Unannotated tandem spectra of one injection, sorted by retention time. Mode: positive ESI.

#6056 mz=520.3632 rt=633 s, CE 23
59.089 74
71.995 74
95.087 76
133.888 76
137.975 97
144.834 74
146.104 74
206.135 89
213.937 86
248.048 72
264.268 100

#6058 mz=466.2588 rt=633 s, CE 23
59.088 85
65.889 78
94.033 82
133.097 84
137.120 81
138.183 77
145.952 72
181.224 86
253.850 100

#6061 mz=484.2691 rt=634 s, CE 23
89.060 17
107.967 10
133.086 10
177.112 16
177.822 10
209.117 11
222.056 8
231.232 9
236.020 8
399.178 21
484.274 100

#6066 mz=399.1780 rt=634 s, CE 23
116.107 1
134.118 2
380.353 1
381.355 1
399.178 100

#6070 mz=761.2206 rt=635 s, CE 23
107.899 3
143.176 3
161.855 3
171.160 3
184.073 100
185.077 3
299.063 7
300.062 10
301.060 10
356.070 4
362.031 3
418.035 3
431.089 5
505.104 4
506.105 6

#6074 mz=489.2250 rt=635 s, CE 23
136.982 1
159.953 1
377.190 2
433.252 2
489.225 100

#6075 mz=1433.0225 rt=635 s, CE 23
292.346 13
408.738 13
487.997 12
561.487 14
575.501 100
589.519 86
590.524 36
591.528 22
603.535 24
699.227 13

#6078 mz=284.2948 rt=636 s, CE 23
284.295 100

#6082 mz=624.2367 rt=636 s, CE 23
80.914 66
221.086 69
239.094 85
456.827 88
473.976 72
489.699 100

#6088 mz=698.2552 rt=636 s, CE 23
81.954 17
92.034 21
102.128 100
213.808 19
221.084 35
239.095 57
251.031 21
295.104 43
298.752 24
369.122 52
397.331 50
425.364 25
481.425 38
509.456 91
537.487 57
562.255 20
598.344 22
662.610 21

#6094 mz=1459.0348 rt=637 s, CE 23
486.221 36
536.420 45
575.503 49
589.518 100
601.515 47
603.535 45
871.446 85
885.464 79
1051.105 46

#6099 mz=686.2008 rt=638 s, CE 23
221.084 11
224.991 6
225.043 9
239.095 12
241.092 8
295.103 12
329.998 5
341.019 6
355.069 28
356.072 15
357.068 32
359.028 25
360.029 15
361.026 26
429.088 45
430.089 33
431.087 100
559.352 6
686.201 16

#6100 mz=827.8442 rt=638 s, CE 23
184.073 4
200.241 2
282.278 3
310.310 15
518.541 7
546.572 5
675.583 3
827.844 100

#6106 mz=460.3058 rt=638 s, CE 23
57.071 91
59.053 84
109.877 90
129.928 92
132.062 100
134.041 85
252.204 79
275.904 84
291.115 91

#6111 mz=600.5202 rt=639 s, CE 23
126.086 87
133.086 82
137.920 79
161.114 86
296.788 100
590.997 92

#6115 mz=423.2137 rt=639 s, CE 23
55.025 1
71.086 1
78.102 2
133.086 2
198.016 1
238.133 2
287.951 1
300.115 2
302.216 1
423.214 100

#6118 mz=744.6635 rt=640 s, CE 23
79.045 14
123.996 14
138.883 14
165.995 14
184.073 100
209.924 15
241.953 15
305.958 14
412.391 17
460.175 13
462.423 13
467.176 14
472.796 15
494.257 14
496.793 13
535.928 16
583.292 14
691.226 16

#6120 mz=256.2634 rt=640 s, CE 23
256.263 100

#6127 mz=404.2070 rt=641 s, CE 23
77.077 95
85.911 99
179.999 87
187.926 76
191.105 87
391.390 92
404.206 100

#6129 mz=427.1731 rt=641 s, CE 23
81.070 3
190.835 3
265.161 3
334.128 3
427.173 100

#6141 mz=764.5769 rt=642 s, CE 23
90.114 2
102.128 19
103.131 3
184.073 100
202.089 4
302.085 3
357.740 2
387.290 5
388.293 6
494.429 4
511.698 2
664.457 6

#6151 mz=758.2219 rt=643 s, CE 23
90.008 3
149.045 6
167.055 7
184.073 28
221.085 12
225.044 9
239.095 15
281.051 40
295.103 5
299.062 100
341.018 12
355.070 36
359.029 42
369.124 5
415.036 37
429.089 61
503.107 46
513.858 4
524.260 3
758.224 6

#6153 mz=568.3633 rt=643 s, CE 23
64.094 84
129.011 100
208.806 96
456.790 94

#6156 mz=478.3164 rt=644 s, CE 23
89.058 75
124.114 82
130.856 81
131.086 80
154.110 82
396.825 90
455.389 100

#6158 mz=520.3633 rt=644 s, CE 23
76.999 95
98.089 80
147.107 84
159.165 100
162.006 94
189.239 93

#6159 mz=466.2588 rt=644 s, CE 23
173.890 87
238.880 88
270.146 100
308.252 86

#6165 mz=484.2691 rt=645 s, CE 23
89.060 11
133.086 14
203.071 8
213.825 6
308.917 7
332.217 8
399.177 17
467.357 22
484.275 100

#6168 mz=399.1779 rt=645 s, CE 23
116.107 1
134.117 2
202.066 1
323.220 1
380.353 1
381.356 1
399.178 100

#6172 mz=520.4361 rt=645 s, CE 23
134.990 100
232.761 96
276.881 89
283.713 91
331.761 92
487.417 97

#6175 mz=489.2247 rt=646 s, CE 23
65.982 1
81.105 1
94.884 1
110.076 1
203.071 2
377.188 3
433.251 3
444.820 2
489.225 100

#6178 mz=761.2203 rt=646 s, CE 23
80.948 3
124.085 3
184.073 100
185.077 4
196.973 4
215.058 3
299.062 8
300.062 6
301.058 7
384.809 3
430.089 4
432.087 3
506.106 7

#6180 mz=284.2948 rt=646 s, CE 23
284.295 100

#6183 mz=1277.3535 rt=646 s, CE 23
149.045 18
167.055 10
171.101 10
194.928 10
221.084 55
225.043 39
226.045 10
239.095 33
276.090 10
281.051 30
282.052 12
295.103 17
299.061 79
300.063 15
331.742 13
341.019 12
355.070 100
356.071 51
357.068 35
359.030 30
383.287 10
396.436 11
415.037 23
429.089 53
430.089 20
431.087 19
503.109 16
504.109 20
529.737 11
723.884 11
837.649 9
940.862 10
972.133 9

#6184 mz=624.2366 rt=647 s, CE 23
114.096 47
114.882 46
147.866 48
239.095 98
295.103 100

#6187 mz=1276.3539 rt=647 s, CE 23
149.045 22
167.056 9
186.121 7
221.084 54
225.043 21
239.095 33
281.051 33
295.104 19
299.062 72
355.070 100
356.073 10
359.029 31
369.121 12
406.268 7
414.056 8
415.035 37
429.088 55
503.108 21
557.924 8

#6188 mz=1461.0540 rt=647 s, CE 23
289.178 9
421.174 10
473.724 10
563.867 11
575.506 12
589.519 85
594.271 10
603.534 100
870.445 12
1017.437 11
1408.675 13

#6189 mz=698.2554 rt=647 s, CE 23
102.128 100
102.953 13
103.086 12
162.026 13
221.085 19
239.095 39
244.929 15
260.064 13
294.824 15
294.846 14
295.102 15
299.061 14
314.969 13
369.122 31
395.067 15
397.333 28
425.363 16
481.424 23
509.456 47
537.486 38
557.126 16

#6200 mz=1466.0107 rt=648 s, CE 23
151.829 15
152.056 16
202.089 32
232.744 17
237.029 14
274.294 14
274.969 92
589.518 85
590.523 58
603.534 86
604.537 59
863.481 74
864.482 87
877.494 100
878.501 87
908.969 17

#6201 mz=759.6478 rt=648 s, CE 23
96.969 1
149.045 2
167.056 2
184.073 11
216.889 1
221.085 2
225.043 1
239.095 3
240.095 1
259.074 1
262.922 1
281.051 4
282.053 3
299.062 16
300.062 7
301.059 3
306.081 1
341.018 1
342.019 2
355.070 5
356.071 4
357.068 2
359.029 5
360.028 3
361.026 1
415.037 3
416.038 4
417.033 2
429.088 7
430.089 5
431.086 4
503.107 3
504.107 6
505.106 4
718.199 1
759.647 100

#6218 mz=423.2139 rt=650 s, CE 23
89.060 2
95.985 2
115.112 1
212.920 1
268.277 2
271.209 2
317.159 2
355.387 2
423.214 100

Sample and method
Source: Homo sapiens
Acquired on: Thermo Orbitrap Exploris 240
Study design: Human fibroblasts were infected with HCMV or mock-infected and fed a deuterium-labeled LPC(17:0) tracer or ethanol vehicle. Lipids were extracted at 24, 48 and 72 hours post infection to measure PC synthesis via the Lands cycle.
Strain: HFF-hTERT fibroblasts
Treatment: HCMV infection (TB40/E-GFP)
Time: 72 hours post infection
Material: cultured fibroblast cells
This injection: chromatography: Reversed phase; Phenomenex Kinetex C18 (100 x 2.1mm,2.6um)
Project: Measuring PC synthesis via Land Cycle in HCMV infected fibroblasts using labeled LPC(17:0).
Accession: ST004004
